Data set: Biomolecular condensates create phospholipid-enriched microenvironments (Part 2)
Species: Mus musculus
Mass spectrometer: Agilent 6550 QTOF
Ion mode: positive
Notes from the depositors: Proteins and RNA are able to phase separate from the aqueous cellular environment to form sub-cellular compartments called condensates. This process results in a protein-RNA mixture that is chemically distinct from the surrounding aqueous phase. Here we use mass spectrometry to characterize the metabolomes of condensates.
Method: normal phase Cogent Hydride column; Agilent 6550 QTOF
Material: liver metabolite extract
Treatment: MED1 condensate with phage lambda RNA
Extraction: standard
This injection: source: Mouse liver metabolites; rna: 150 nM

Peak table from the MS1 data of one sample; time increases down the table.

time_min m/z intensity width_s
1.57 153.1 1.6e4 15
1.57 265.2 1.6e4 6
1.57 111.0 1.6e4 14
1.57 302.2 1.5e4 11
1.57 155.1 1.5e4 13
1.57 273.2 1.4e4 13
1.57 409.4 1.4e4 11
1.57 111.1 1.4e4 13
1.57 295.3 1.4e4 13
1.57 403.2 1.3e4 7
1.57 288.2 1.3e4 11
1.57 309.3 1.3e4 14
1.57 165.1 1.2e4 13
1.57 292.2 1.2e4 12
1.57 125.1 1.1e4 13
1.57 221.1 1.1e4 9
1.57 417.3 1.1e4 8
1.57 442.4 1.1e4 8
1.57 306.3 1.0e4 4
1.57 323.3 1.0e4 9
1.57 171.1 1.0e4 12
1.57 99.0 9.2e3 13
1.57 153.1 8.8e3 6
1.59 313.2 3.8e4 15
1.59 258.2 3.8e4 9
1.59 195.1 3.3e4 8
1.59 314.3 3.2e4 9
1.59 109.1 2.8e4 10
1.59 328.3 2.6e4 11
1.59 508.5 2.5e4 4
1.59 360.3 2.5e4 13
1.59 381.3 2.4e4 12
1.59 183.1 2.3e4 10
1.59 301.2 2.3e4 8
1.59 358.3 2.2e4 13
1.59 300.3 2.1e4 5
1.59 270.2 2.1e4 9
1.59 276.2 2.1e4 12
1.59 383.3 2.0e4 14
1.59 137.1 2.0e4 14
1.59 737.6 2.0e4 6
1.59 279.2 1.9e4 7
1.59 197.1 1.9e4 16
1.59 239.2 1.9e4 12
1.59 267.2 1.9e4 24
1.59 351.2 1.8e4 15
1.59 215.1 1.7e4 15
1.59 259.1 1.7e4 8
1.59 260.2 1.7e4 11
1.59 301.2 1.7e4 14
1.59 179.1 1.6e4 23
1.59 414.4 1.6e4 12
1.59 309.2 1.6e4 12
1.59 426.4 1.5e4 13
1.59 329.2 1.5e4 16
1.59 287.2 1.5e4 14
1.59 274.2 1.5e4 13
1.59 427.4 1.5e4 11
1.59 318.2 1.4e4 13
1.59 165.1 1.4e4 14
1.59 397.3 1.4e4 14
1.59 399.3 1.4e4 14
1.59 235.2 1.4e4 13
1.59 185.1 1.4e4 13
1.59 753.6 1.3e4 6
1.59 139.1 1.3e4 14
1.59 119.1 1.3e4 15
1.59 139.1 1.3e4 13
1.59 309.2 1.3e4 11
1.59 115.1 1.2e4 13
1.59 426.4 1.2e4 13
1.59 318.2 1.1e4 13
1.59 238.2 1.0e4 10
1.59 169.1 9.7e3 5
1.59 202.1 9.0e3 13
1.61 258.2 3.5e4 5
1.61 278.2 3.1e4 8
1.61 382.3 2.6e4 12
1.61 169.1 2.3e4 12
1.61 363.3 1.8e4 8
1.61 263.2 1.6e4 14
1.61 273.2 1.4e4 13
1.61 739.7 1.0e4 4
1.61 101.1 9.7e3 8
1.61 792.6 9.4e3 9
1.61 441.4 9.3e3 11
1.62 355.0 3.8e4 11
1.62 347.2 3.4e4 7
1.62 346.0 3.4e4 14
1.62 536.4 2.8e4 6
1.62 344.2 1.4e4 15
1.62 264.2 1.3e4 7
1.62 185.2 1.0e4 13
1.62 687.6 8.6e3 8
1.64 240.2 2.5e4 6
1.64 419.2 2.2e4 11
1.64 579.5 1.8e4 6
1.64 383.4 1.8e4 8
1.64 243.2 1.7e4 4
1.64 418.0 1.2e4 13
1.64 265.2 1.0e4 7
1.64 421.9 9.7e3 4
1.66 281.2 3.2e4 10
1.66 200.2 2.7e4 8
1.66 419.1 2.1e4 11
1.66 197.2 1.8e4 14
1.66 225.2 1.4e4 4
1.66 265.0 1.3e4 14
1.66 112.9 1.2e4 7
1.66 565.5 1.0e4 4
1.66 697.4 9.8e3 6
1.67 268.0 3.2e4 8
1.67 425.4 3.2e4 5
1.67 265.3 2.0e4 6
1.67 279.2 1.8e4 6
1.67 344.3 1.7e4 6
1.67 300.2 1.6e4 14
1.67 360.3 1.4e4 7
1.67 595.5 1.4e4 4
1.67 430.4 1.3e4 15
1.67 183.1 1.3e4 6
1.67 669.3 1.3e4 6
1.67 46.1 1.1e4 9
1.67 638.3 8.0e3 9
1.67 341.4 8.0e3 7
1.69 296.2 3.8e4 5
1.69 151.0 3.3e4 6
1.69 524.5 2.7e4 5
1.69 362.1 2.7e4 3
1.69 437.4 2.0e4 6
1.69 453.4 1.6e4 11
1.69 314.1 1.5e4 18
1.69 396.4 1.4e4 7
1.69 465.3 1.4e4 5
1.69 454.4 1.3e4 5
1.69 318.3 1.0e4 6
1.71 656.5 3.7e4 5
1.71 172.1 3.5e4 3
1.71 528.4 2.6e4 3
1.71 440.4 2.4e4 8
1.71 230.2 2.4e4 10
1.71 547.4 1.8e4 6
1.71 181.2 1.2e4 5
1.72 628.5 2.8e4 4
1.72 35.1 1.9e4 8
1.72 672.5 1.1e4 9
1.72 922.0 1.0e4 9
1.74 177.1 2.8e4 6
1.74 620.4 2.2e4 4
1.74 208.2 1.3e4 4
1.74 71.0 1.2e4 6
1.77 331.3 2.9e4 10
1.77 700.6 2.1e4 4
1.79 600.5 2.9e4 7
1.79 300.1 2.7e4 3
1.82 637.3 2.6e4 40
1.84 213.1 3.7e4 6
1.84 325.3 3.2e4 6
1.84 329.2 2.9e4 41
1.84 214.2 2.1e4 22
1.84 187.1 1.8e4 10
1.84 295.2 1.8e4 32
1.84 473.3 1.7e4 27
1.86 744.6 3.3e4 5
1.86 385.1 2.9e4 13
1.86 357.3 2.7e4 27
1.86 118.1 2.6e4 24
1.86 342.3 2.5e4 12
1.86 328.3 2.4e4 30
1.86 272.2 2.2e4 32
1.86 100.1 2.1e4 8
1.86 411.4 1.5e4 32
1.87 644.5 2.4e4 9
1.87 372.3 2.3e4 12
1.87 318.1 2.0e4 23
1.89 86.1 2.5e4 92
1.89 302.2 2.3e4 12
1.89 298.2 1.5e4 28
1.91 145.1 3.4e4 77
1.91 286.2 2.5e4 17
1.91 256.2 1.7e4 30
1.92 314.3 3.0e4 11
1.92 260.2 2.6e4 11
1.92 230.2 2.5e4 9
1.92 216.1 2.0e4 26
1.92 274.2 1.9e4 8
1.92 647.5 1.7e4 18
1.94 223.2 2.8e4 48
1.94 237.2 2.3e4 8
1.94 202.1 1.7e4 30
1.96 183.1 2.4e4 41
1.96 111.0 2.3e4 38
1.96 215.1 2.3e4 39
1.96 356.3 2.2e4 21
1.96 169.1 2.1e4 40
1.96 367.3 2.0e4 33
1.96 399.3 1.7e4 12
1.96 229.2 1.5e4 10
1.96 413.4 1.5e4 17
1.96 245.2 1.5e4 12
1.96 409.4 1.4e4 17
1.97 304.1 3.1e4 11
1.97 211.1 3.0e4 45
1.97 344.3 2.9e4 14
1.97 211.2 2.6e4 42
1.97 253.2 2.4e4 25
1.97 270.3 2.1e4 33
1.97 281.2 1.9e4 31
1.97 265.2 1.7e4 29
1.99 371.3 3.5e4 38
1.99 276.2 2.9e4 44
1.99 273.2 2.5e4 67
1.99 253.2 2.4e4 102
1.99 267.2 2.4e4 18
1.99 237.2 2.3e4 7
1.99 193.1 1.5e4 21
1.99 183.1 1.3e4 17
1.99 395.4 1.3e4 16
1.99 139.1 1.3e4 19
2.00 330.3 3.5e4 76
2.00 260.2 3.1e4 7
2.00 358.3 3.0e4 46
2.00 357.3 2.9e4 35
2.00 370.3 2.8e4 30
2.00 200.1 2.4e4 29
2.00 232.2 2.4e4 16
2.00 703.5 1.9e4 13
2.00 397.3 1.8e4 37
2.00 411.4 1.8e4 28
2.00 137.1 1.7e4 31
2.00 398.4 1.7e4 30
2.00 279.2 1.6e4 22
2.00 121.1 1.5e4 19
2.00 151.1 1.2e4 6
2.02 341.3 3.7e4 113
2.02 343.3 3.6e4 42
2.02 246.2 3.5e4 43
2.02 181.1 3.5e4 41
2.02 346.3 3.4e4 43
2.02 199.1 3.2e4 40
2.02 369.3 3.1e4 40
2.02 325.3 3.1e4 38
2.02 286.2 3.0e4 36
2.02 258.2 3.0e4 31
2.02 332.2 3.0e4 40
2.02 342.3 2.9e4 30
2.02 167.1 2.9e4 43
2.02 302.2 2.9e4 30
2.02 243.2 2.9e4 106
2.02 318.2 2.6e4 35
2.02 301.2 2.5e4 21
2.02 225.2 2.5e4 93
2.02 353.3 2.3e4 36
2.02 291.2 2.2e4 24
2.02 397.4 2.0e4 32
2.02 384.3 2.0e4 14
2.02 414.4 1.9e4 31
2.02 153.1 1.8e4 33
2.02 304.2 1.7e4 27
2.02 179.1 1.7e4 33
2.02 367.4 1.4e4 22
2.02 439.4 1.4e4 16
2.02 412.4 1.3e4 19
2.02 425.4 1.3e4 19
2.04 329.3 3.6e4 39
2.04 237.1 3.4e4 116
2.04 229.1 3.4e4 43
2.04 272.2 3.3e4 34
2.04 328.3 3.2e4 34
2.04 383.4 2.7e4 43
2.04 259.2 2.7e4 45
2.04 273.2 2.6e4 41
2.04 185.1 2.1e4 36
2.04 309.2 1.5e4 14
2.04 442.4 1.2e4 9
2.06 374.3 3.1e4 43
2.06 369.3 2.4e4 101
2.06 385.3 2.1e4 37
2.06 267.2 1.8e4 24
2.06 155.1 1.6e4 19
2.07 287.2 3.5e4 44
2.07 316.3 2.9e4 45
2.07 197.1 2.4e4 37
2.07 400.3 2.1e4 33
2.07 122.1 1.9e4 41
2.07 381.4 1.4e4 12
2.07 428.4 1.4e4 20
2.09 339.3 3.3e4 115
2.09 420.3 3.1e4 76
2.09 372.3 3.1e4 35
2.09 570.5 2.8e4 32
2.09 402.3 2.6e4 42
2.09 197.2 1.9e4 37
2.09 399.3 1.7e4 15
2.09 395.4 1.5e4 25
2.09 439.4 1.4e4 21
2.09 427.4 1.4e4 15
2.09 309.3 1.3e4 12
2.09 426.4 1.3e4 15
2.09 166.1 1.2e4 10
2.09 512.4 1.1e4 7
2.09 151.1 1.1e4 8
2.10 360.3 3.2e4 44
2.10 300.3 3.0e4 24
2.10 388.3 2.7e4 46
2.10 288.2 2.5e4 37
2.10 274.2 2.3e4 10
2.10 383.3 2.3e4 40
2.10 232.2 2.0e4 21
2.10 381.3 1.8e4 34
2.10 270.2 1.7e4 31
2.10 788.6 1.7e4 10
2.10 335.2 1.4e4 18
2.10 171.1 1.2e4 10
2.12 370.3 3.4e4 43
2.12 355.3 3.1e4 106
2.12 260.2 2.9e4 28
2.12 225.1 2.9e4 107
2.12 287.2 2.7e4 80
2.12 386.3 2.5e4 24
2.12 186.1 2.3e4 16
2.12 267.2 2.2e4 29
2.12 351.2 2.0e4 84
2.12 259.2 1.9e4 40
2.12 430.4 1.7e4 27
2.12 394.4 1.4e4 25
2.12 468.4 1.2e4 13
2.14 209.2 3.2e4 100
2.14 416.2 2.5e4 36
2.14 384.3 2.0e4 21
2.14 610.1 1.2e4 8
2.15 237.2 2.3e4 26
2.15 170.1 1.2e4 7
2.17 314.3 3.3e4 35
2.17 344.3 3.1e4 24
2.17 200.1 1.7e4 32
2.20 239.2 2.3e4 22
2.22 156.1 1.8e4 25
2.25 300.2 2.8e4 25
2.27 860.7 3.2e4 17
2.27 202.1 3.0e4 69
2.29 561.1 1.8e4 8
2.30 614.5 3.1e4 22
2.35 176.1 2.2e4 12
2.37 746.6 3.2e4 18
2.44 185.2 1.5e4 29
2.45 188.1 2.2e4 10
2.45 111.1 1.4e4 7
2.47 136.1 2.9e4 36
2.47 658.5 2.8e4 23
2.47 832.6 1.5e4 5
2.52 172.1 3.7e4 25
2.52 902.2 2.0e4 41
2.52 475.3 2.0e4 9
2.53 190.1 1.7e4 14
2.55 147.1 2.7e4 11
2.55 153.0 2.0e4 12
2.57 439.1 1.7e4 7
2.57 772.6 1.6e4 7
2.58 468.1 1.7e4 8
2.60 639.1 1.5e4 18
2.62 785.5 1.7e4 9
2.65 905.7 1.4e4 5
2.68 790.6 1.9e4 13
2.68 198.1 1.9e4 19
2.68 270.2 1.6e4 7
2.70 904.7 2.6e4 13
2.73 232.2 2.1e4 19
2.75 111.0 2.2e4 27
2.75 272.2 2.1e4 30
2.75 258.2 2.0e4 28
2.77 144.1 3.7e4 16
2.77 125.1 2.9e4 59
2.77 216.2 2.6e4 27
2.77 162.1 2.5e4 12
2.77 183.1 2.1e4 30
2.77 318.2 1.9e4 24
2.77 215.1 1.9e4 28
2.78 199.2 3.1e4 63
2.78 329.3 2.8e4 28
2.78 300.3 2.3e4 56
2.78 253.2 2.2e4 46
2.78 637.3 2.1e4 22
2.78 197.1 2.0e4 30
2.78 251.2 2.0e4 31
2.78 655.3 1.9e4 18
2.78 168.1 1.9e4 6
2.78 386.3 1.7e4 31
2.80 325.3 3.6e4 18
2.80 419.1 3.3e4 22
2.80 276.2 2.5e4 56
2.80 702.5 2.2e4 24
2.80 97.1 2.2e4 28
2.80 267.2 2.1e4 35
2.80 211.2 1.9e4 37
2.80 274.2 1.8e4 23
2.80 259.2 1.8e4 30
2.80 402.3 1.7e4 24
2.80 663.5 1.5e4 14
2.82 149.0 2.6e4 101
